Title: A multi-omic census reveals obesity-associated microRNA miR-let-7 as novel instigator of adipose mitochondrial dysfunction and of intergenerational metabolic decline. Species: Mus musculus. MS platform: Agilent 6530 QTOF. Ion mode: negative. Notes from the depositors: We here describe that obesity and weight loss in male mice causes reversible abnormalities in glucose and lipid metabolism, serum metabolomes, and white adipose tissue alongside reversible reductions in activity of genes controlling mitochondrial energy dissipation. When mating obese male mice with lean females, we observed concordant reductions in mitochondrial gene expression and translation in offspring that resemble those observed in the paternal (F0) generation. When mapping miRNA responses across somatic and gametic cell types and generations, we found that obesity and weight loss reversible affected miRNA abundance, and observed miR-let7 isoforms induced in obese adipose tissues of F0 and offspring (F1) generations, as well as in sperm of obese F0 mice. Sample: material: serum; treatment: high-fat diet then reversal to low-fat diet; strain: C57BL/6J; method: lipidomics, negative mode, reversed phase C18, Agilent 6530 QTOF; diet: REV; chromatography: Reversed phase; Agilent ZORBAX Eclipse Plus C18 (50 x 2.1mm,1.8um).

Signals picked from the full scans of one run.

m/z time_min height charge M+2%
520.909 0.30 1.4e4 - -
656.883 0.30 1.0e4 - -
792.857 0.30 9.4e3 - -
928.832 0.30 4.7e3 - -
1064.807 0.30 4.6e3 - -
955.970 0.44 2.2e4 1 37
1033.988 0.71 7.4e5 1 4
226.977 0.71 5.4e3 - -
233.028 0.71 4.4e3 - -
1647.986 0.73 7.7e3 - -
293.178 0.78 9.8e3 1 -
321.208 0.78 8.9e3 - -
271.227 0.78 8.0e3 1 -
365.233 0.78 6.5e3 - -
587.379 0.78 6.3e3 1 -
827.492 0.78 5.7e3 1 49
239.163 0.78 5.4e3 - -
631.405 0.78 5.2e3 1 -
157.122 0.78 4.9e3 - -
895.561 0.78 4.7e3 1 19
225.149 0.78 4.4e3 - -
409.258 0.78 4.0e3 - -
851.535 0.79 1.1e4 1 16
783.464 0.79 8.2e3 1 49
584.324 0.80 8.4e3 1 16
807.509 0.80 2.0e4 1 14
156.994 0.80 5.9e3 - -
561.151 0.80 4.6e3 - -
241.181 0.81 2.4e4 1 -
277.181 0.81 4.2e3 - -
739.439 0.82 1.0e4 1 42
526.314 0.82 7.3e3 1 -
572.322 0.82 5.3e3 1 15
625.163 0.82 4.6e3 1 -
763.483 0.83 2.5e4 1 13
323.185 0.83 6.6e3 1 63
233.154 0.84 3.7e3 - -
1162.184 0.85 4.0e3 - -
963.005 0.85 3.8e3 - -
719.456 0.86 2.3e4 1 12
980.018 0.87 1.2e7 1 4
955.972 0.87 1.8e5 1 34
983.013 0.87 1.1e5 1 -
805.985 0.87 8.1e4 1 3
966.000 0.87 7.6e4 1 4
1062.018 0.87 1.9e4 1 9
1010.026 0.87 1.5e4 1 -
981.623 0.87 1.5e4 - -
1079.976 0.87 1.1e4 1 17
695.412 0.87 8.8e3 1 46
978.978 0.87 6.7e3 - -
1040.038 0.87 6.6e3 1 -
981.743 0.87 4.9e3 - -
980.258 0.88 1.1e6 1 -
1033.988 0.88 2.7e5 1 4
982.411 0.88 1.7e4 - -
994.029 0.88 5.9e3 - -
996.010 0.88 4.3e3 - -
576.329 0.90 8.7e3 1 -
600.331 0.90 6.1e3 - -
253.141 0.90 3.8e3 - -
652.388 0.90 3.8e3 - -
675.429 0.90 2.1e4 1 10
171.138 0.90 1.0e4 - -
653.383 0.90 3.7e3 1 -
651.386 0.92 9.1e3 - -
552.329 0.93 5.1e4 1 -
143.991 0.93 7.5e3 - -
157.002 0.94 4.1e3 - -
634.334 0.94 4.1e3 1 -
305.023 0.95 1.7e4 1 -
387.026 0.95 8.3e3 1 -
607.359 0.95 6.3e3 1 40
463.011 0.95 6.0e3 1 -
225.002 0.95 4.8e3 - -
243.195 0.95 3.9e3 - -
194.988 0.95 2.2e4 1 -
201.037 0.95 9.0e3 1 -
171.027 0.96 3.8e4 - -
179.056 0.96 4.0e3 - -
631.398 0.97 1.8e4 1 11
127.001 0.97 1.1e4 - -
89.024 0.97 7.9e3 - -
540.326 0.97 4.5e3 1 -
529.324 0.99 4.7e3 1 20
271.227 1.00 4.9e3 1 -
216.934 1.00 4.5e3 - -
505.262 1.00 4.4e3 1 17
297.243 1.00 7.0e3 1 -
181.071 1.00 4.6e3 - -
708.351 1.01 3.8e3 - -
587.364 1.02 2.1e4 1 11
586.361 1.04 5.4e3 - -
476.277 1.05 2.8e4 1 8
736.336 1.05 5.8e3 1 -
578.346 1.05 4.5e5 1 6
660.348 1.05 1.8e4 1 -
1097.677 1.05 1.3e4 1 -
504.308 1.05 6.6e3 - -
1121.677 1.06 1.3e4 1 23
